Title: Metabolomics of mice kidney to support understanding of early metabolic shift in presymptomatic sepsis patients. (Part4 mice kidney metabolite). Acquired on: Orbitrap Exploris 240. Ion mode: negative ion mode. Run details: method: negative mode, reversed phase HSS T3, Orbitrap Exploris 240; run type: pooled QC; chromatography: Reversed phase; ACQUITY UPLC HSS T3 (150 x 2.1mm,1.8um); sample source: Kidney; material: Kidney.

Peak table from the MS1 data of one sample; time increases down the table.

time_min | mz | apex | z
4.19 | 248.023 | 7.6e4 | -
4.19 | 102.934 | 7.4e4 | -
4.19 | 229.025 | 7.4e4 | -
4.19 | 314.113 | 7.2e4 | -
4.19 | 462.240 | 6.7e4 | -
4.19 | 722.212 | 6.0e4 | -
4.19 | 443.193 | 5.7e4 | -
4.19 | 369.114 | 5.5e4 | -
4.19 | 282.030 | 5.3e4 | -
4.20 | 358.103 | 3.7e5 | 1
4.20 | 220.991 | 3.3e5 | -
4.20 | 559.181 | 2.1e5 | 1
4.20 | 255.960 | 1.7e5 | -
4.20 | 306.080 | 1.5e5 | 1
4.20 | 519.038 | 1.2e5 | 1
4.20 | 257.957 | 9.8e4 | -
4.20 | 222.988 | 9.2e4 | -
4.20 | 219.983 | 9.1e4 | -
4.20 | 232.028 | 8.8e4 | -
4.20 | 396.076 | 8.6e4 | -
4.20 | 421.948 | 8.1e4 | 1
4.20 | 87.925 | 7.6e4 | -
4.20 | 288.995 | 7.6e4 | -
4.20 | 937.388 | 7.6e4 | 1
4.20 | 344.006 | 7.4e4 | -
4.20 | 401.198 | 7.4e4 | -
4.20 | 508.184 | 7.1e4 | -
4.20 | 464.063 | 7.1e4 | -
4.20 | 274.022 | 7.0e4 | -
4.20 | 767.059 | 6.4e4 | 1
4.20 | 230.012 | 6.0e4 | -
4.20 | 256.031 | 5.9e4 | -
4.20 | 213.010 | 5.8e4 | -
4.20 | 314.094 | 5.6e4 | -
4.20 | 217.004 | 5.4e4 | -
4.21 | 428.086 | 3.3e5 | 1
4.21 | 219.081 | 2.3e5 | -
4.21 | 403.087 | 1.5e5 | 1
4.21 | 317.998 | 1.2e5 | -
4.21 | 319.036 | 8.5e4 | -
4.21 | 419.082 | 6.3e4 | -
4.22 | 126.881 | 1.3e5 | -
4.22 | 235.076 | 1.1e5 | -
4.22 | 349.868 | 9.3e4 | 1
4.22 | 307.969 | 8.2e4 | -
4.22 | 256.949 | 6.7e4 | -
4.22 | 333.976 | 6.6e4 | -
4.23 | 332.968 | 7.9e4 | -
4.23 | 447.131 | 7.6e4 | -
4.24 | 207.837 | 8.3e4 | -
4.24 | 205.840 | 8.3e4 | -
4.24 | 318.131 | 5.8e4 | -
4.25 | 362.042 | 8.1e4 | -
4.25 | 352.013 | 7.5e4 | -
4.27 | 360.062 | 1.1e5 | 1
4.27 | 365.042 | 9.2e4 | 1
4.27 | 341.984 | 8.1e4 | -
4.28 | 234.956 | 3.3e5 | -
4.28 | 279.954 | 2.8e5 | -
4.28 | 130.051 | 1.9e5 | -
4.28 | 163.941 | 1.9e5 | -
4.28 | 101.941 | 1.9e5 | -
4.28 | 233.930 | 1.8e5 | -
4.28 | 239.903 | 1.4e5 | -
4.28 | 179.936 | 1.4e5 | -
4.28 | 325.959 | 1.3e5 | -
4.28 | 264.945 | 1.3e5 | -
4.28 | 136.028 | 1.3e5 | -
4.28 | 303.913 | 1.1e5 | -
4.28 | 248.904 | 8.0e4 | -
4.28 | 516.925 | 7.2e4 | -
4.28 | 263.959 | 7.0e4 | -
4.28 | 315.930 | 6.9e4 | -
4.28 | 88.040 | 6.7e4 | -
4.28 | 275.919 | 6.5e4 | -
4.28 | 470.919 | 6.2e4 | -
4.28 | 275.959 | 6.1e4 | -
4.28 | 269.925 | 5.7e4 | -
4.28 | 236.956 | 5.7e4 | -
4.28 | 190.966 | 5.7e4 | -
4.28 | 246.978 | 5.6e4 | -
4.28 | 92.025 | 5.4e4 | -
4.28 | 146.931 | 5.4e4 | -
4.28 | 320.979 | 5.3e4 | -
4.28 | 91.912 | 5.2e4 | -
4.29 | 380.886 | 7.3e4 | -
4.30 | 261.942 | 2.0e5 | -
4.30 | 73.030 | 1.5e5 | -
4.30 | 253.910 | 6.5e4 | 1
4.31 | 286.188 | 2.9e5 | 1
4.31 | 241.884 | 2.2e5 | 1
4.31 | 251.913 | 1.9e5 | -
4.31 | 232.988 | 5.4e4 | -
4.32 | 175.025 | 2.5e5 | -
4.32 | 157.014 | 1.1e5 | -
4.32 | 234.928 | 5.4e4 | -
4.34 | 163.847 | 1.0e5 | -
4.34 | 238.875 | 9.8e4 | -
4.34 | 293.885 | 9.6e4 | -
4.34 | 153.913 | 7.2e4 | -
4.34 | 265.890 | 5.4e4 | -
4.35 | 207.837 | 2.6e5 | -
4.35 | 197.902 | 2.3e5 | -
4.35 | 209.834 | 8.6e4 | -
4.35 | 255.822 | 7.3e4 | -
4.35 | 223.902 | 7.1e4 | -
4.35 | 187.874 | 6.8e4 | -
4.35 | 129.867 | 6.7e4 | -
4.35 | 257.819 | 6.2e4 | -
4.36 | 162.839 | 2.7e5 | -
4.36 | 160.842 | 2.7e5 | -
4.36 | 205.840 | 2.5e5 | -
4.36 | 229.874 | 1.7e5 | -
4.36 | 219.845 | 1.6e5 | -
4.36 | 221.842 | 1.1e5 | -
4.36 | 170.871 | 1.1e5 | -
4.36 | 180.900 | 1.1e5 | -
4.36 | 161.850 | 9.9e4 | -
4.36 | 164.836 | 9.8e4 | -
4.36 | 183.848 | 9.4e4 | -
4.36 | 219.863 | 8.7e4 | -
4.36 | 257.914 | 8.0e4 | -
4.36 | 187.861 | 7.6e4 | -
4.36 | 192.981 | 7.5e4 | -
4.36 | 199.899 | 7.3e4 | -
4.36 | 511.793 | 7.3e4 | 1
4.36 | 352.100 | 7.0e4 | -
4.36 | 465.787 | 6.8e4 | -
4.36 | 172.868 | 6.8e4 | -
4.36 | 238.858 | 6.6e4 | -
4.36 | 231.871 | 6.3e4 | -
4.36 | 185.845 | 5.6e4 | -
4.37 | 197.808 | 7.6e4 | -
4.37 | 195.811 | 5.5e4 | -
4.37 | 170.833 | 5.3e4 | -
4.38 | 341.984 | 1.5e5 | 1
4.38 | 137.036 | 7.4e4 | -
4.39 | 218.067 | 1.9e5 | 1
4.39 | 362.042 | 1.1e5 | -
4.39 | 352.013 | 9.9e4 | -
4.39 | 317.044 | 7.0e4 | -
4.39 | 315.204 | 5.9e4 | -
4.39 | 401.215 | 5.2e4 | -
4.41 | 461.065 | 3.4e5 | 1
4.41 | 506.063 | 3.0e5 | 1
4.41 | 460.057 | 2.9e5 | -
4.41 | 483.928 | 2.6e5 | 1
4.41 | 367.000 | 1.9e5 | -
4.41 | 451.037 | 1.9e5 | -
4.41 | 244.130 | 1.8e5 | -
4.41 | 232.931 | 1.7e5 | -
4.41 | 331.112 | 1.6e5 | -
4.41 | 188.941 | 1.5e5 | 1
4.41 | 191.020 | 1.4e5 | -
4.41 | 383.122 | 1.1e5 | -
4.41 | 334.005 | 1.1e5 | -
4.41 | 497.110 | 1.0e5 | 1
4.41 | 343.995 | 9.7e4 | 1
4.41 | 185.947 | 9.1e4 | -
4.41 | 487.082 | 9.0e4 | -
4.41 | 370.994 | 8.7e4 | -
4.41 | 229.937 | 8.6e4 | -
4.41 | 143.952 | 8.4e4 | -
4.41 | 437.922 | 8.0e4 | -
4.41 | 175.942 | 8.0e4 | -
4.41 | 299.919 | 7.4e4 | -
4.41 | 307.015 | 7.0e4 | -
4.41 | 157.931 | 6.8e4 | -
4.41 | 425.922 | 6.1e4 | -
4.41 | 453.034 | 6.0e4 | -
4.41 | 248.054 | 5.5e4 | -
4.41 | 218.117 | 5.4e4 | -
4.42 | 325.997 | 3.8e5 | 1
4.42 | 305.939 | 2.2e5 | 1
4.42 | 118.993 | 1.7e5 | -
4.42 | 315.968 | 1.7e5 | 1
4.42 | 582.280 | 8.4e4 | -
4.42 | 301.104 | 6.4e4 | -
4.42 | 288.120 | 6.2e4 | -
4.42 | 280.999 | 6.1e4 | -
4.42 | 353.123 | 6.0e4 | -
4.43 | 336.168 | 3.0e5 | 1
4.43 | 302.136 | 1.4e5 | -
4.44 | 205.065 | 2.3e5 | 1
4.45 | 231.099 | 1.3e5 | -
4.45 | 213.088 | 8.8e4 | -
4.46 | 219.081 | 3.2e5 | -
4.46 | 267.146 | 1.9e5 | -
4.46 | 343.210 | 9.4e4 | -
4.46 | 364.003 | 8.1e4 | -
4.46 | 306.008 | 7.3e4 | -
4.46 | 353.974 | 6.8e4 | -
4.46 | 316.036 | 6.2e4 | -
4.46 | 303.913 | 6.1e4 | -
4.46 | 173.093 | 5.5e4 | -
4.46 | 343.946 | 5.4e4 | -
4.46 | 293.885 | 5.4e4 | -
4.47 | 162.839 | 3.5e5 | -
4.47 | 134.865 | 2.2e5 | -
4.47 | 126.881 | 1.5e5 | -
4.47 | 308.162 | 1.5e5 | -
4.47 | 180.900 | 1.4e5 | -
4.47 | 170.871 | 1.3e5 | -
4.47 | 136.910 | 1.3e5 | -
4.47 | 157.872 | 1.1e5 | -
4.47 | 128.878 | 9.5e4 | -
4.47 | 187.861 | 9.1e4 | -
4.47 | 238.858 | 8.7e4 | -
4.47 | 172.868 | 8.2e4 | -
4.47 | 185.845 | 7.5e4 | -
4.47 | 248.887 | 5.9e4 | -
4.47 | 318.131 | 5.5e4 | -
4.47 | 248.903 | 5.5e4 | -
4.47 | 326.830 | 5.4e4 | -
4.49 | 217.866 | 4.0e5 | -
4.49 | 132.868 | 2.8e5 | -
4.49 | 155.874 | 1.8e5 | -
4.49 | 164.836 | 1.2e5 | -
4.49 | 123.902 | 8.8e4 | -
4.49 | 136.863 | 8.4e4 | -
4.49 | 219.863 | 6.0e4 | -
4.50 | 207.837 | 2.0e5 | -
4.50 | 205.840 | 1.9e5 | -
4.50 | 354.178 | 1.1e5 | -
4.50 | 197.808 | 8.2e4 | -
4.50 | 163.847 | 8.1e4 | -
4.50 | 161.850 | 8.1e4 | -
4.50 | 209.834 | 6.6e4 | -
4.50 | 170.833 | 6.3e4 | -
4.50 | 302.136 | 5.6e4 | -
4.51 | 193.944 | 2.4e5 | -
4.51 | 203.973 | 2.0e5 | -
4.51 | 250.911 | 1.9e5 | -
4.51 | 185.963 | 1.7e5 | -
4.51 | 277.086 | 1.4e5 | -
4.51 | 305.921 | 1.4e5 | -
4.51 | 260.940 | 1.3e5 | -
4.51 | 231.899 | 1.3e5 | -
4.51 | 315.950 | 1.2e5 | -
4.51 | 225.909 | 8.2e4 | -
4.51 | 287.916 | 7.8e4 | -
4.51 | 195.811 | 7.1e4 | -
4.51 | 252.908 | 6.6e4 | -
4.51 | 254.924 | 5.6e4 | -
4.52 | 259.999 | 1.9e5 | -
4.52 | 215.073 | 1.8e5 | -
4.52 | 219.009 | 1.6e5 | -
4.52 | 235.938 | 9.0e4 | -
4.52 | 192.936 | 8.4e4 | -
4.52 | 195.941 | 7.6e4 | -
4.52 | 202.965 | 6.0e4 | -
4.52 | 245.967 | 5.6e4 | -
4.52 | 348.895 | 5.3e4 | -
4.53 | 468.015 | 9.2e4 | -
4.54 | 429.247 | 2.8e5 | -
4.54 | 387.225 | 5.3e4 | -
4.55 | 296.956 | 3.1e5 | -
4.55 | 108.020 | 2.6e5 | -
4.55 | 313.959 | 2.5e5 | 1
4.55 | 402.984 | 1.7e5 | -
4.55 | 152.023 | 1.2e5 | -
4.55 | 303.930 | 1.1e5 | -
4.55 | 276.899 | 1.1e5 | -
4.55 | 250.951 | 9.4e4 | -
4.55 | 337.960 | 8.4e4 | -
4.55 | 574.309 | 7.3e4 | -
4.55 | 341.954 | 6.6e4 | -
4.55 | 150.018 | 6.5e4 | -
4.55 | 364.981 | 6.3e4 | -
4.55 | 315.016 | 5.7e4 | -
4.55 | 279.954 | 5.5e4 | -
4.57 | 286.928 | 1.1e5 | -
4.57 | 278.896 | 6.6e4 | -
4.58 | 248.925 | 1.9e5 | -
4.58 | 250.922 | 1.1e5 | -
4.59 | 295.094 | 1.7e5 | -
4.59 | 759.438 | 1.1e5 | -
4.60 | 281.114 | 2.3e5 | 1
4.60 | 356.000 | 1.2e5 | -
4.60 | 302.045 | 9.2e4 | -
4.60 | 187.109 | 8.6e4 | -
4.60 | 551.294 | 8.6e4 | -
4.60 | 357.997 | 7.4e4 | -
4.60 | 366.028 | 6.4e4 | -
4.60 | 376.057 | 5.4e4 | -
4.61 | 407.052 | 2.9e5 | -
4.61 | 403.904 | 1.9e5 | -
4.61 | 405.901 | 1.6e5 | -
4.61 | 342.987 | 1.6e5 | -
4.61 | 359.031 | 1.5e5 | -
4.61 | 200.056 | 1.4e5 | -
4.61 | 371.921 | 1.0e5 | -
4.61 | 390.933 | 7.4e4 | -
4.61 | 111.020 | 6.9e4 | -
4.61 | 383.990 | 6.7e4 | -
4.61 | 365.932 | 6.6e4 | -
4.61 | 385.989 | 6.0e4 | -
4.61 | 403.099 | 5.7e4 | -
4.61 | 375.961 | 5.6e4 | -
4.61 | 455.972 | 5.4e4 | -
4.61 | 445.943 | 5.3e4 | -
4.61 | 332.958 | 5.3e4 | -
4.61 | 407.898 | 5.3e4 | -
4.62 | 231.099 | 1.3e5 | -
4.62 | 305.968 | 1.1e5 | -
4.62 | 364.003 | 7.3e4 | -
4.62 | 158.925 | 5.3e4 | -
4.63 | 329.220 | 9.6e4 | -
4.63 | 405.163 | 9.5e4 | -
4.63 | 279.996 | 8.3e4 | -
4.63 | 295.939 | 5.6e4 | -
4.64 | 276.102 | 1.0e5 | -
4.66 | 371.082 | 9.5e4 | -
4.66 | 344.031 | 9.3e4 | -
4.66 | 345.039 | 7.2e4 | -
4.66 | 334.003 | 6.9e4 | -
4.67 | 259.094 | 1.3e5 | -
4.67 | 286.888 | 1.3e5 | -
4.67 | 622.380 | 1.0e5 | -
4.67 | 288.885 | 7.8e4 | -
4.67 | 260.940 | 7.1e4 | -
4.67 | 250.911 | 7.0e4 | -
4.67 | 435.985 | 6.7e4 | -
4.68 | 403.068 | 1.5e5 | -
4.68 | 393.039 | 1.4e5 | -
4.68 | 159.030 | 1.3e5 | -
4.68 | 383.011 | 1.3e5 | -
4.68 | 358.071 | 8.9e4 | -
4.68 | 349.958 | 6.6e4 | -
4.68 | 360.071 | 5.8e4 | -
4.69 | 188.002 | 1.4e5 | -
4.69 | 231.099 | 8.8e4 | -
4.69 | 332.146 | 6.2e4 | -
4.69 | 284.902 | 5.3e4 | -
4.70 | 229.902 | 6.7e4 | -
4.71 | 155.874 | 2.2e5 | -
4.71 | 227.905 | 1.4e5 | -
4.71 | 237.934 | 1.1e5 | -
4.71 | 247.962 | 1.0e5 | -
4.72 | 258.182 | 3.9e5 | 1
4.72 | 157.872 | 1.5e5 | -
4.72 | 170.833 | 9.9e4 | -
4.72 | 134.988 | 9.3e4 | -
4.72 | 793.433 | 8.0e4 | 2
4.72 | 172.830 | 6.2e4 | -
4.74 | 164.836 | 1.9e5 | -
4.74 | 259.962 | 1.8e5 | -
4.74 | 251.931 | 1.7e5 | -
4.74 | 285.910 | 1.6e5 | -
4.74 | 201.088 | 1.5e5 | -
4.74 | 143.035 | 1.4e5 | -
4.74 | 187.861 | 1.4e5 | -
4.74 | 99.045 | 1.3e5 | -
4.74 | 287.907 | 9.8e4 | -
4.74 | 250.942 | 9.7e4 | -
4.74 | 382.173 | 7.8e4 | -
4.74 | 101.024 | 7.2e4 | -
4.74 | 168.836 | 6.7e4 | -
4.74 | 260.971 | 6.4e4 | -
4.75 | 249.091 | 2.0e5 | -
4.75 | 321.031 | 8.8e4 | -
4.75 | 333.060 | 8.4e4 | -
4.75 | 372.225 | 5.4e4 | -
4.76 | 366.029 | 3.8e5 | 1
4.76 | 187.109 | 2.8e5 | -
4.76 | 376.057 | 2.7e5 | -
4.76 | 331.060 | 1.2e5 | -
4.76 | 316.151 | 8.8e4 | -
4.76 | 373.173 | 7.6e4 | -
4.76 | 359.993 | 5.7e4 | -
4.77 | 183.848 | 1.8e5 | -
4.77 | 238.858 | 1.2e5 | -
4.77 | 185.845 | 1.2e5 | -
4.77 | 240.855 | 8.0e4 | -
4.77 | 265.119 | 6.3e4 | -
4.78 | 199.805 | 5.5e4 | -
4.78 | 298.070 | 5.4e4 | -
4.79 | 301.131 | 1.8e5 | 1
4.79 | 197.808 | 1.2e5 | -
4.79 | 231.099 | 1.0e5 | -
4.80 | 320.065 | 2.6e5 | -
4.80 | 274.141 | 1.1e5 | -
4.80 | 461.909 | 9.2e4 | -
4.80 | 194.049 | 9.1e4 | -
4.80 | 436.969 | 5.5e4 | -
4.80 | 463.906 | 5.3e4 | -
4.82 | 317.099 | 7.3e4 | -
4.82 | 223.902 | 6.9e4 | -
4.82 | 148.879 | 6.9e4 | -
4.82 | 346.162 | 6.2e4 | -
4.83 | 197.902 | 2.3e5 | -
4.83 | 100.934 | 2.2e5 | -
4.83 | 286.188 | 1.8e5 | -
4.83 | 161.850 | 1.1e5 | -
4.83 | 123.902 | 1.0e5 | -
4.83 | 195.811 | 9.1e4 | -
4.83 | 219.863 | 8.6e4 | -
4.83 | 257.914 | 8.2e4 | -
4.83 | 231.871 | 8.2e4 | -
4.83 | 238.875 | 8.1e4 | -
